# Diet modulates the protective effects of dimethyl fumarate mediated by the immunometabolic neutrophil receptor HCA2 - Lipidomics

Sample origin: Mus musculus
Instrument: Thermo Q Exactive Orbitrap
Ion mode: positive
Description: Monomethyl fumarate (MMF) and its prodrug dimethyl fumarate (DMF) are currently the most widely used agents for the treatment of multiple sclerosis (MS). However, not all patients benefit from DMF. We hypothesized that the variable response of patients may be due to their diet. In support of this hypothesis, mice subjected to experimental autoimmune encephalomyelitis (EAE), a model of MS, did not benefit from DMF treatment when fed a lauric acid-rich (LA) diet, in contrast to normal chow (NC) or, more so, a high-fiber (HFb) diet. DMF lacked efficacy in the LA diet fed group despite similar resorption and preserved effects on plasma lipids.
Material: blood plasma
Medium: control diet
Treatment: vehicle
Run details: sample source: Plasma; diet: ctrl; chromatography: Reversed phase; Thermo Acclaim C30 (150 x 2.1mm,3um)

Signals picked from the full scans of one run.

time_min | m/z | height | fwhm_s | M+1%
1.92 | 665.4296 | 2.3e5 | 26 | -
1.94 | 335.2162 | 3.1e6 | 12 | 23
1.94 | 922.5886 | 3.2e5 | 35 | 79
1.94 | 720.0084 | 2.9e5 | 43 | -
1.97 | 351.1900 | 1.4e6 | 12 | 21
1.97 | 768.1964 | 1.2e6 | 12 | 36
1.97 | 766.1989 | 6.9e5 | 12 | 33
1.97 | 414.3176 | 5.5e5 | 12 | 27
1.97 | 413.2838 | 3.5e5 | 12 | -
1.97 | 660.3479 | 2.8e5 | 10 | -
1.97 | 790.5096 | 2.6e5 | 25 | 88
1.97 | 450.2002 | 2.6e5 | 8 | -
1.97 | 636.0793 | 2.6e5 | 26 | 63
1.97 | 772.1904 | 2.2e5 | 12 | -
2.00 | 439.2740 | 5.0e6 | 8 | 33
2.00 | 396.3074 | 1.2e6 | 10 | 23
2.00 | 679.4340 | 7.7e5 | 32 | 43
2.00 | 381.2577 | 4.5e5 | 12 | 22
2.00 | 857.0506 | 3.9e5 | 33 | -
2.00 | 813.0240 | 3.3e5 | 17 | -
2.00 | 307.1851 | 2.5e5 | 12 | -
2.00 | 665.0947 | 2.2e5 | 26 | -
2.06 | 440.3337 | 4.3e5 | 12 | -
2.09 | 492.3051 | 1.0e6 | 16 | 29
2.11 | 389.9701 | 3.8e5 | 26 | -
2.11 | 597.2664 | 2.9e5 | 26 | -
2.11 | 958.3417 | 2.8e5 | 16 | -
2.11 | 756.9508 | 2.6e5 | 23 | -
2.11 | 564.2474 | 2.4e5 | 10 | -
2.11 | 766.7290 | 2.3e5 | 7 | -
2.11 | 446.3232 | 2.2e5 | 9 | -
2.14 | 305.2453 | 5.8e5 | 13 | -
2.14 | 716.3747 | 3.6e5 | 12 | 53
2.14 | 861.2041 | 3.5e5 | 25 | -
2.14 | 880.2884 | 3.1e5 | 14 | -
2.14 | 514.2885 | 2.9e5 | 8 | -
2.14 | 862.1968 | 2.5e5 | 14 | -
2.14 | 1072.6547 | 2.4e5 | 11 | -
2.14 | 721.3301 | 2.4e5 | 10 | -
2.17 | 455.2698 | 5.4e6 | 9 | 27
